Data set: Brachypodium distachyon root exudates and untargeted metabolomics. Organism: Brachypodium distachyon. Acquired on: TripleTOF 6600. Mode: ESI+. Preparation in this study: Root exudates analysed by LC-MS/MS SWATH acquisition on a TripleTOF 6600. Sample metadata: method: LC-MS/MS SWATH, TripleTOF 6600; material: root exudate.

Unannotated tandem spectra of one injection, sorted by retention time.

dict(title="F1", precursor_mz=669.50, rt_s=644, Mz=[72.081, 86.096, 116.070, 136.072, 152.055, 187.104, 189.085, 196.062, 218.039, 229.151, 231.167, 233.110, 234.015, 279.131, 280.134, 391.113, 413.084, 426.218, 429.061, 474.184, 485.350, 486.354], i=[804, 1176, 2781, 3164, 639, 1052, 648, 5713, 1372, 1088, 1708, 678, 2206, 10000, 1604, 620, 1295, 588, 832, 1526, 2008, 602])

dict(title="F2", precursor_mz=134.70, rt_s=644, Mz=[50.972, 55.934, 57.934, 58.988, 61.009, 62.990, 72.937, 73.974, 74.978, 75.980, 78.012, 81.990, 82.991, 84.959, 85.962, 86.955, 91.054, 94.027, 101.997, 102.969, 103.995, 116.907], i=[3459, 1166, 1053, 10000, 869, 8115, 2305, 963, 3940, 1074, 1056, 2419, 5483, 931, 908, 953, 1207, 1071, 999, 830, 747, 808])

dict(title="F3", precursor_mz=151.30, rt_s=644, Mz=[55.934, 57.933, 59.929, 61.010, 61.926, 62.018, 62.989, 71.928, 72.936, 74.933, 87.905, 100.912, 102.927, 110.031, 116.907, 117.914, 120.924, 122.920, 132.939, 135.027, 135.926, 137.940], i=[1787, 3625, 2181, 1116, 1151, 622, 1313, 735, 10000, 961, 2559, 637, 2981, 647, 670, 1088, 635, 580, 963, 2255, 946, 745])

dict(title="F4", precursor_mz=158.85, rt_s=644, Mz=[57.934, 58.064, 61.010, 62.018, 62.989, 63.997, 79.020, 81.016, 119.916], i=[674, 732, 1395, 617, 558, 6299, 10000, 450, 672])

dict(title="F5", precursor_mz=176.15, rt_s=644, Mz=[55.935, 56.942, 57.934, 58.986, 61.009, 62.988, 63.997, 70.065, 72.936, 79.021, 100.911, 101.002, 101.921, 101.997, 102.929, 118.923, 119.924, 121.913, 130.061, 132.939, 134.954, 135.948], i=[1564, 1819, 820, 637, 734, 699, 688, 654, 1644, 3103, 568, 10000, 1671, 817, 893, 677, 745, 520, 1638, 1109, 7129, 572])

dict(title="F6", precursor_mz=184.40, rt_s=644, Mz=[56.049, 57.933, 61.009, 72.080, 79.020, 84.959, 91.055, 100.989, 101.996, 102.912, 102.968, 103.940, 104.928, 108.027, 117.019, 119.002, 119.046, 130.948, 135.947, 174.004, 175.004, 181.950], i=[869, 540, 526, 667, 2177, 745, 667, 701, 811, 846, 1577, 680, 623, 1387, 518, 845, 490, 2488, 517, 10000, 1015, 584])

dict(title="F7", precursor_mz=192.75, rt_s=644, Mz=[56.049, 61.010, 70.064, 72.936, 79.020, 86.059, 87.067, 100.074, 100.913, 108.010, 114.089, 118.923, 119.916, 152.036, 174.006, 175.005, 176.001, 189.981], i=[1147, 837, 2474, 1079, 791, 656, 433, 10000, 960, 580, 2737, 1625, 623, 1161, 746, 461, 642, 1821])

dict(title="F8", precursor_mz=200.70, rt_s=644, Mz=[56.049, 57.934, 59.928, 61.011, 70.064, 71.068, 72.936, 79.021, 100.075, 101.078, 115.093, 119.915, 120.923, 121.911, 122.919, 135.946, 137.941, 163.952, 165.947, 197.064, 198.056, 198.068], i=[1593, 5425, 1935, 1216, 1829, 1541, 2074, 2129, 10000, 5991, 1438, 3091, 4973, 1493, 1666, 8936, 3201, 2812, 1837, 7769, 4280, 2090])

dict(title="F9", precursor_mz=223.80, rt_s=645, Mz=[70.064, 79.021, 86.095, 87.982, 100.988, 103.005, 104.006, 105.002, 116.070, 127.964, 128.942, 130.958, 142.939, 142.989, 146.994, 147.993, 148.996, 208.042], i=[2316, 546, 2659, 661, 722, 10000, 1788, 1423, 4382, 498, 526, 630, 862, 1348, 6084, 632, 1323, 535])

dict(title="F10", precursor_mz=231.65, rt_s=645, Mz=[55.055, 57.058, 69.070, 70.065, 72.084, 73.083, 86.097, 116.070, 132.100], i=[3721, 419, 490, 1221, 10000, 496, 3989, 1771, 561])

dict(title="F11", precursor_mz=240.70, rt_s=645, Mz=[58.064, 62.060, 81.070, 84.081, 84.959, 85.972, 100.077, 102.091, 103.094, 120.080, 123.116, 128.104, 148.961, 149.962, 150.958, 162.972, 163.984, 164.985, 165.981, 168.915, 196.062, 218.031], i=[506, 494, 2162, 1938, 1625, 1037, 444, 10000, 521, 763, 3215, 545, 6650, 833, 1226, 720, 8359, 1246, 1337, 795, 2449, 1832])

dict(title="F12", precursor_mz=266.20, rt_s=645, Mz=[70.065, 72.080, 79.020, 100.074, 101.949, 101.997, 104.930, 110.070, 117.020, 118.924, 118.944, 129.100, 133.946, 134.940, 136.934, 136.952, 138.950, 165.956, 179.962, 180.982, 196.061, 196.976], i=[2578, 6646, 3843, 2296, 6533, 2286, 2002, 4041, 10000, 5562, 2166, 5718, 6831, 9121, 3257, 3457, 1986, 3123, 3701, 9253, 9165, 3352])

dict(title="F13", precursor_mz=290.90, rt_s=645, Mz=[70.065, 91.054, 116.071, 119.048, 136.075, 137.078], i=[2085, 2306, 5503, 1788, 10000, 655])

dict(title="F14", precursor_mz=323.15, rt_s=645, Mz=[70.065, 72.081, 86.096, 98.059, 116.070, 132.100, 141.064, 143.080, 152.055, 152.943, 159.075, 161.091, 163.984, 179.961, 183.147, 185.163, 189.085, 196.062, 197.125, 211.143, 213.122, 231.168], i=[7324, 9927, 9287, 1361, 8354, 3350, 2181, 2205, 1259, 1434, 2335, 2277, 1768, 1256, 2832, 2397, 1418, 1908, 1150, 1703, 10000, 3491])

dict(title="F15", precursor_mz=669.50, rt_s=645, Mz=[72.081, 86.096, 116.070, 136.072, 152.055, 187.104, 196.062, 218.040, 229.152, 231.168, 233.111, 234.015, 279.131, 280.134, 326.200, 370.203, 391.115, 413.087, 429.063, 474.184, 485.352, 486.355], i=[786, 1040, 2776, 3030, 638, 908, 5195, 1324, 1097, 1642, 676, 2283, 10000, 1565, 561, 635, 616, 1279, 801, 1506, 3645, 1034])

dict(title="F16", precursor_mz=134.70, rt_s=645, Mz=[50.973, 55.934, 57.934, 58.988, 61.009, 62.018, 62.989, 72.936, 73.974, 74.978, 75.980, 78.013, 81.990, 82.991, 84.957, 86.956, 91.053, 94.028, 101.998, 102.967, 103.993, 104.966], i=[3430, 1035, 1030, 10000, 989, 835, 7993, 2267, 1110, 3701, 1240, 1018, 2454, 6094, 1208, 1390, 1293, 944, 1060, 908, 771, 743])

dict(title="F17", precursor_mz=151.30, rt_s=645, Mz=[55.934, 57.934, 59.930, 61.011, 61.926, 62.017, 62.989, 71.928, 72.936, 74.934, 87.905, 100.914, 102.928, 110.033, 116.907, 117.911, 120.924, 122.921, 132.938, 135.028, 135.924, 135.945], i=[1619, 3142, 2061, 1246, 726, 500, 1495, 604, 10000, 1066, 1832, 905, 2103, 635, 695, 1049, 898, 663, 575, 2362, 676, 463])

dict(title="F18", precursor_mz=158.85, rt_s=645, Mz=[57.935, 58.065, 61.010, 62.018, 62.990, 63.997, 79.021, 81.015, 119.916, 120.924], i=[493, 659, 1520, 435, 473, 5684, 10000, 472, 488, 427])

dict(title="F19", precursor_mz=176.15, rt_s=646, Mz=[55.934, 56.942, 57.934, 58.987, 61.010, 62.989, 70.064, 72.935, 79.019, 100.912, 101.002, 101.919, 101.995, 102.927, 118.923, 120.921, 121.910, 130.063, 132.938, 134.954, 158.057, 163.954], i=[928, 1042, 1063, 484, 559, 501, 746, 1357, 3188, 518, 10000, 1130, 633, 1111, 579, 409, 428, 1759, 941, 3669, 416, 445])

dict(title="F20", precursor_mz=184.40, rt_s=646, Mz=[56.049, 57.934, 61.009, 63.997, 79.020, 84.959, 91.052, 100.075, 100.989, 101.996, 102.913, 102.968, 103.941, 108.028, 117.019, 119.001, 130.950, 136.074, 174.005, 175.005, 179.003, 181.952], i=[723, 495, 547, 446, 2646, 863, 779, 507, 706, 659, 1196, 1595, 850, 1147, 466, 1378, 2754, 594, 10000, 941, 511, 685])

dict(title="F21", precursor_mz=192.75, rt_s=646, Mz=[56.050, 57.058, 61.010, 70.065, 72.936, 79.021, 86.059, 87.067, 100.075, 100.912, 108.009, 114.090, 118.923, 119.916, 152.036, 174.003, 175.007, 176.002, 189.981], i=[1293, 421, 738, 2095, 822, 635, 537, 495, 10000, 645, 574, 2725, 1094, 739, 1131, 532, 564, 595, 2035])

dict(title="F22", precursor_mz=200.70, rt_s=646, Mz=[56.048, 57.935, 59.929, 61.009, 70.064, 72.936, 79.021, 100.074, 101.077, 105.899, 114.091, 115.093, 119.917, 120.922, 121.911, 122.918, 135.945, 137.941, 163.952, 165.946, 197.065, 198.057], i=[1279, 4954, 1525, 1175, 2759, 2722, 1772, 7334, 4836, 1046, 1301, 1230, 4004, 4807, 1373, 2272, 8223, 2639, 3296, 1188, 10000, 6499])

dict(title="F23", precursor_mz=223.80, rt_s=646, Mz=[69.068, 70.065, 79.020, 86.095, 87.983, 100.988, 103.005, 104.005, 105.002, 116.069, 120.078, 122.094, 127.913, 127.967, 128.945, 130.960, 142.938, 142.990, 146.995, 147.993, 148.994, 174.949], i=[459, 2903, 822, 3599, 667, 643, 10000, 1241, 1261, 5063, 518, 428, 610, 593, 898, 934, 783, 1249, 6606, 1046, 1234, 464])

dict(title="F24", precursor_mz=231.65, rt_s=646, Mz=[55.055, 69.070, 70.065, 72.083, 73.084, 86.096, 116.070, 132.101], i=[3330, 468, 1226, 10000, 437, 4260, 1875, 512])

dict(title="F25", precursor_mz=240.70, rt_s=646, Mz=[62.060, 81.069, 84.080, 84.958, 85.972, 95.085, 102.090, 103.093, 120.078, 123.115, 128.105, 148.961, 149.962, 150.957, 162.970, 163.984, 164.985, 165.982, 168.915, 174.003, 196.062, 218.031], i=[763, 2413, 1884, 1074, 928, 491, 10000, 485, 571, 3469, 590, 5732, 909, 951, 480, 6812, 993, 1455, 619, 451, 1688, 1271])

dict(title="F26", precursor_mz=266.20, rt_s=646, Mz=[70.065, 72.080, 79.020, 100.074, 101.949, 101.997, 110.069, 117.020, 118.922, 118.946, 129.101, 133.946, 134.940, 136.936, 136.954, 165.958, 179.960, 180.980, 195.945, 196.062, 196.973, 249.981], i=[2079, 6470, 3569, 2054, 7314, 2871, 3892, 10000, 6362, 1987, 4810, 6938, 8354, 4104, 3057, 2498, 3054, 7920, 2075, 8184, 2113, 1813])

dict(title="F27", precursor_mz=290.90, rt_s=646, Mz=[70.065, 91.054, 116.070, 119.048, 136.076, 137.077], i=[2159, 2334, 5679, 1879, 10000, 657])

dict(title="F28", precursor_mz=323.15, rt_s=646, Mz=[70.065, 72.080, 86.096, 98.059, 116.070, 132.099, 141.064, 143.080, 152.054, 152.943, 159.075, 161.090, 163.985, 179.962, 183.147, 185.163, 189.086, 196.062, 211.142, 213.121, 214.123, 231.168], i=[6748, 9668, 9609, 1340, 7842, 3303, 2086, 1942, 1470, 1688, 2257, 2274, 1790, 1719, 3003, 2485, 1202, 2114, 2385, 10000, 1254, 3560])

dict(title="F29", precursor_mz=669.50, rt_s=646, Mz=[72.080, 86.096, 116.070, 136.072, 152.055, 187.104, 196.062, 218.040, 229.150, 231.168, 233.110, 234.015, 279.131, 280.133, 370.203, 388.213, 391.115, 413.085, 429.063, 474.184, 485.351, 486.354], i=[753, 960, 2830, 3052, 648, 947, 5630, 1482, 1172, 1577, 687, 2395, 10000, 1580, 724, 626, 632, 1231, 910, 1646, 5015, 1443])

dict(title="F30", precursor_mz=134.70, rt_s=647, Mz=[50.972, 55.934, 57.934, 58.988, 61.010, 62.989, 72.936, 73.974, 74.979, 75.980, 78.013, 81.990, 82.991, 84.958, 85.961, 86.956, 91.054, 94.027, 101.997, 102.968, 104.966, 109.051], i=[4009, 787, 1070, 10000, 1030, 9155, 2600, 1354, 3870, 1310, 1263, 2749, 5742, 1104, 1103, 1072, 1376, 964, 1052, 1002, 879, 1086])

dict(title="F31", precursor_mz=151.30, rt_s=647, Mz=[55.933, 57.934, 59.929, 61.010, 61.928, 62.989, 70.943, 72.937, 74.935, 84.045, 87.905, 102.929, 110.033, 116.907, 117.915, 118.907, 120.922, 122.917, 132.937, 135.028, 135.924, 137.943], i=[1989, 3794, 1882, 1201, 620, 1730, 580, 10000, 1090, 571, 2080, 1985, 1055, 947, 888, 580, 728, 605, 782, 2927, 720, 596])

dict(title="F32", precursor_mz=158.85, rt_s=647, Mz=[57.934, 58.065, 61.010, 62.017, 62.989, 63.998, 79.021, 119.917, 120.925], i=[648, 582, 1378, 636, 561, 6465, 10000, 605, 412])

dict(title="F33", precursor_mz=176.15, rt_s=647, Mz=[55.934, 56.941, 57.934, 58.986, 59.929, 61.010, 63.997, 70.064, 72.936, 74.058, 79.020, 101.002, 101.921, 102.000, 102.927, 119.917, 120.923, 130.062, 132.938, 133.051, 134.955, 135.951], i=[1149, 1420, 1111, 634, 456, 939, 523, 710, 1219, 508, 3396, 10000, 1362, 482, 958, 723, 517, 1847, 1171, 486, 5054, 673])

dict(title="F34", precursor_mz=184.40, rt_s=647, Mz=[56.049, 61.011, 70.065, 72.078, 79.021, 84.959, 91.052, 101.997, 102.912, 102.969, 103.000, 108.027, 117.020, 119.002, 130.949, 134.944, 136.073, 174.005, 175.005, 175.999, 179.002, 181.955], i=[751, 500, 594, 542, 1576, 899, 747, 957, 896, 1753, 466, 1193, 495, 1445, 2068, 562, 495, 10000, 994, 479, 485, 792])

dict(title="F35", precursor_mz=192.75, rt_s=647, Mz=[56.049, 61.010, 70.064, 72.937, 79.020, 86.058, 87.066, 100.075, 100.912, 108.011, 114.090, 118.924, 119.918, 152.034, 174.003, 175.004, 176.002, 189.982], i=[1029, 613, 2094, 810, 609, 455, 483, 10000, 715, 601, 2812, 1057, 582, 1265, 630, 544, 758, 1587])

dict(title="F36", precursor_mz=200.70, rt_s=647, Mz=[56.049, 57.934, 59.929, 70.063, 72.936, 79.021, 100.073, 101.079, 105.901, 114.089, 115.094, 119.915, 120.925, 121.911, 122.919, 135.946, 137.941, 154.034, 163.955, 165.951, 197.063, 198.058], i=[1422, 5225, 3040, 2446, 1799, 1895, 10000, 4753, 1218, 898, 935, 3545, 5039, 1246, 2751, 6606, 3452, 1282, 3464, 995, 7041, 6206])

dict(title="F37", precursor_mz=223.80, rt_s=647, Mz=[62.018, 69.069, 70.064, 79.021, 86.096, 87.984, 100.988, 103.005, 104.006, 105.003, 116.069, 120.078, 127.967, 128.944, 130.958, 142.940, 142.989, 146.994, 147.995, 148.998, 196.061, 208.041], i=[479, 480, 2612, 721, 2847, 735, 491, 10000, 1354, 2095, 4189, 535, 661, 591, 684, 797, 1511, 6411, 903, 1328, 519, 418])

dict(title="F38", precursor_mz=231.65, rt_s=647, Mz=[55.055, 69.070, 70.065, 72.083, 86.097, 116.070, 132.101], i=[3105, 487, 1356, 10000, 4475, 2001, 465])

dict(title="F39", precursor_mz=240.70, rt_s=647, Mz=[58.065, 62.060, 81.070, 84.080, 84.959, 85.972, 102.091, 103.093, 120.079, 123.116, 128.106, 148.961, 149.961, 150.959, 162.973, 163.985, 164.986, 165.982, 168.914, 196.062, 218.032], i=[501, 709, 2206, 1895, 916, 890, 10000, 650, 419, 3550, 667, 5391, 762, 970, 456, 6489, 1028, 1318, 538, 1754, 1422])

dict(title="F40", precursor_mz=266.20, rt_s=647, Mz=[70.064, 72.080, 79.021, 100.075, 101.949, 101.996, 104.928, 110.070, 117.020, 118.923, 129.100, 133.947, 134.940, 136.934, 136.953, 165.957, 179.961, 180.981, 195.945, 196.062, 196.976, 249.981], i=[2078, 5542, 4011, 2891, 7832, 2355, 2284, 2622, 10000, 6060, 4802, 7373, 8970, 3225, 4236, 2468, 4128, 7412, 2485, 9722, 2966, 2135])

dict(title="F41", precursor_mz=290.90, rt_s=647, Mz=[70.065, 91.055, 116.070, 119.048, 136.076, 137.078], i=[2092, 2355, 5596, 1793, 10000, 620])

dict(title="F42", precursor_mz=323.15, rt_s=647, Mz=[70.065, 72.081, 86.096, 98.059, 116.070, 132.099, 141.064, 143.080, 152.055, 152.943, 159.075, 161.090, 163.985, 179.962, 183.147, 185.162, 196.062, 211.143, 213.122, 214.123, 218.031, 231.169], i=[6924, 8540, 9331, 1351, 7964, 2976, 2324, 2081, 1403, 1849, 2277, 2097, 2122, 1700, 2964, 2328, 2090, 2234, 10000, 1245, 1520, 3145])

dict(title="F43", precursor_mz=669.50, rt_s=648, Mz=[72.081, 86.096, 116.070, 136.072, 152.055, 187.104, 196.062, 215.101, 218.040, 229.151, 231.168, 233.111, 234.016, 279.131, 280.134, 370.202, 388.214, 413.086, 429.063, 474.184, 485.352, 486.355], i=[804, 978, 2766, 3125, 726, 1332, 6152, 663, 1599, 1202, 1467, 828, 2720, 10000, 1556, 903, 690, 1521, 1039, 1633, 6035, 1650])

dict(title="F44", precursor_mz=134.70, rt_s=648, Mz=[50.972, 55.934, 57.934, 58.988, 61.011, 62.018, 62.990, 72.937, 73.974, 74.978, 75.980, 78.012, 81.989, 82.991, 84.958, 86.955, 91.054, 94.027, 101.996, 102.969, 102.997, 109.052], i=[3223, 861, 969, 10000, 1010, 782, 8643, 2281, 1202, 3757, 1168, 964, 2482, 5220, 1049, 1429, 821, 1281, 1015, 1207, 772, 1602])

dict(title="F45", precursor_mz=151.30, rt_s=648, Mz=[55.933, 57.934, 59.930, 61.011, 61.927, 62.018, 62.990, 70.940, 71.928, 72.937, 74.936, 87.906, 100.913, 102.928, 110.035, 117.914, 120.923, 130.951, 132.939, 135.030, 135.946, 139.938], i=[1580, 3716, 2008, 961, 728, 569, 1176, 549, 605, 10000, 901, 1576, 540, 2272, 657, 779, 619, 700, 621, 2515, 529, 724])

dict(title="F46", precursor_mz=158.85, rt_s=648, Mz=[57.934, 58.064, 61.010, 62.018, 62.990, 63.997, 79.021, 81.015, 119.917, 120.923], i=[508, 591, 1521, 521, 610, 6172, 10000, 404, 778, 559])

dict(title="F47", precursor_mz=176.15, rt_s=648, Mz=[55.934, 56.942, 57.934, 58.987, 59.929, 61.010, 62.990, 63.996, 70.065, 72.936, 79.020, 101.002, 101.920, 101.999, 102.928, 118.925, 121.911, 130.062, 132.940, 134.954, 135.946, 158.058], i=[917, 1197, 899, 598, 434, 527, 463, 602, 853, 1282, 2585, 10000, 1052, 811, 1005, 456, 458, 2384, 757, 3733, 500, 457])

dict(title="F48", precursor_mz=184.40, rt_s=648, Mz=[56.048, 57.934, 61.010, 70.065, 79.019, 84.959, 91.054, 100.075, 101.997, 102.913, 102.968, 102.998, 103.939, 104.929, 108.028, 119.000, 130.950, 136.073, 174.005, 175.005, 176.002, 181.953], i=[937, 435, 631, 419, 1423, 721, 537, 481, 562, 526, 1254, 406, 643, 625, 1511, 1334, 1652, 446, 10000, 1036, 443, 565])

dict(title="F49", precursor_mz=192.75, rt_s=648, Mz=[56.050, 61.011, 70.065, 72.937, 79.020, 87.068, 100.075, 100.914, 108.009, 114.091, 118.923, 119.917, 152.035, 174.003, 175.009, 176.002, 189.982], i=[1283, 590, 2271, 818, 551, 500, 10000, 602, 541, 2651, 976, 540, 1277, 662, 598, 715, 1523])

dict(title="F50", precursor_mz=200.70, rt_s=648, Mz=[56.049, 57.934, 59.929, 61.010, 70.065, 72.936, 79.020, 100.074, 101.077, 105.899, 114.087, 115.093, 119.917, 120.922, 121.910, 122.920, 135.947, 137.943, 163.952, 165.948, 197.063, 198.058], i=[2494, 4761, 2585, 1990, 1532, 2180, 3042, 9253, 4602, 1587, 1428, 1595, 4583, 5439, 2200, 2954, 10000, 3147, 3372, 1406, 8379, 7393])

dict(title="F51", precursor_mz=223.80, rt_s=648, Mz=[69.070, 70.065, 79.021, 86.097, 87.982, 100.074, 100.990, 103.006, 104.006, 105.002, 116.070, 120.080, 127.967, 128.945, 130.061, 130.960, 142.938, 142.990, 146.994, 147.996, 148.994, 174.948], i=[731, 3047, 749, 3259, 749, 538, 635, 10000, 1193, 1329, 6655, 550, 993, 789, 659, 862, 939, 1580, 5474, 752, 737, 535])

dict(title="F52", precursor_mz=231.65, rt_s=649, Mz=[55.054, 69.070, 70.065, 72.082, 73.084, 86.096, 116.070, 132.101], i=[3044, 583, 1752, 10000, 459, 5317, 2563, 455])

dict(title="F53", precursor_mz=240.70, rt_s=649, Mz=[58.065, 62.060, 81.070, 84.081, 84.959, 85.972, 95.085, 102.091, 103.093, 120.079, 123.116, 128.106, 148.961, 149.962, 150.958, 163.984, 164.986, 165.982, 168.915, 196.062, 218.032], i=[495, 685, 2324, 1780, 806, 998, 406, 10000, 515, 453, 3584, 960, 5708, 950, 1044, 8042, 1038, 1382, 671, 2184, 1846])

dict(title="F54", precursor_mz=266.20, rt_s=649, Mz=[70.065, 72.080, 79.021, 100.076, 101.949, 101.998, 110.070, 117.021, 118.021, 118.923, 129.100, 133.947, 134.939, 136.935, 136.954, 165.958, 179.962, 180.982, 182.978, 195.944, 196.062, 196.976], i=[1774, 4172, 3135, 2317, 7056, 2820, 2010, 10000, 1820, 6938, 2345, 7422, 7598, 2837, 3057, 2520, 4404, 8462, 1760, 2769, 9756, 4209])

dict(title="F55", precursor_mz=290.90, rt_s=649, Mz=[70.065, 91.054, 116.070, 119.048, 136.076, 137.078], i=[2170, 2236, 5552, 1779, 10000, 673])

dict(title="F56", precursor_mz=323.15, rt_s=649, Mz=[70.065, 72.081, 86.096, 98.059, 102.054, 116.070, 132.099, 141.064, 143.079, 152.943, 159.074, 161.090, 163.985, 179.962, 183.147, 185.164, 189.084, 196.062, 211.141, 213.122, 218.032, 231.169], i=[6377, 6348, 8604, 1304, 1262, 7202, 2380, 2539, 1827, 1804, 2323, 1870, 2368, 1818, 2954, 2075, 1260, 2271, 2230, 10000, 1526, 2469])

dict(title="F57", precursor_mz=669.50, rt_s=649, Mz=[86.096, 116.070, 136.071, 152.055, 187.104, 196.062, 215.101, 218.039, 229.151, 231.169, 233.111, 234.016, 279.131, 280.134, 370.202, 388.214, 391.116, 413.086, 429.066, 474.184, 485.352, 486.355], i=[972, 2881, 3296, 834, 1175, 7158, 854, 1812, 1329, 1385, 953, 3157, 10000, 1572, 1091, 955, 866, 1858, 1311, 1691, 6274, 1803])

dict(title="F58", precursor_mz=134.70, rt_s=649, Mz=[50.973, 55.933, 57.934, 58.988, 61.010, 62.990, 72.937, 73.974, 74.977, 75.980, 78.013, 81.989, 82.991, 84.957, 85.962, 86.957, 91.055, 94.028, 101.998, 102.969, 104.965, 109.051], i=[3301, 910, 887, 10000, 1354, 8091, 1974, 1022, 4067, 1035, 939, 2098, 5010, 995, 1080, 1312, 1315, 1154, 1057, 959, 788, 1624])

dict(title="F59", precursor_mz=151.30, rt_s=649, Mz=[55.934, 56.050, 57.934, 59.930, 61.010, 61.927, 62.018, 62.989, 71.927, 72.937, 74.934, 87.905, 100.912, 102.929, 108.028, 116.907, 117.915, 119.913, 120.920, 130.949, 135.029, 135.925], i=[1577, 641, 3064, 1595, 966, 571, 635, 1533, 698, 10000, 1096, 1816, 618, 2156, 556, 648, 999, 582, 540, 506, 2028, 807])

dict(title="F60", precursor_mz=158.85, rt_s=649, Mz=[57.934, 58.065, 61.010, 62.018, 62.991, 63.997, 79.021, 81.017, 119.917, 120.925], i=[572, 424, 1208, 510, 497, 5464, 10000, 526, 831, 481])

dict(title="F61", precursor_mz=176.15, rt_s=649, Mz=[55.935, 56.941, 57.933, 58.987, 61.011, 70.065, 72.935, 79.020, 101.002, 101.920, 101.999, 102.930, 118.922, 130.064, 132.938, 134.955, 135.947], i=[1262, 1185, 814, 526, 726, 609, 944, 2407, 10000, 624, 738, 1238, 533, 1921, 799, 3359, 518])

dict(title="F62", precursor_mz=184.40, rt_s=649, Mz=[56.049, 57.934, 70.064, 79.020, 84.958, 91.055, 100.995, 101.996, 102.914, 102.968, 103.940, 108.028, 117.021, 119.000, 130.951, 136.074, 174.006, 175.004, 179.005, 181.951], i=[520, 517, 585, 1704, 1048, 834, 663, 640, 638, 1276, 665, 1024, 611, 1365, 3110, 427, 10000, 974, 493, 649])

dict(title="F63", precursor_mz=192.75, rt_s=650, Mz=[56.049, 57.058, 61.010, 70.064, 72.936, 79.021, 86.059, 87.067, 100.075, 100.913, 108.009, 114.090, 118.924, 119.917, 152.036, 174.005, 175.007, 176.002, 189.982], i=[1207, 414, 472, 2463, 775, 767, 442, 553, 10000, 547, 556, 2693, 1281, 570, 1146, 819, 616, 703, 1733])
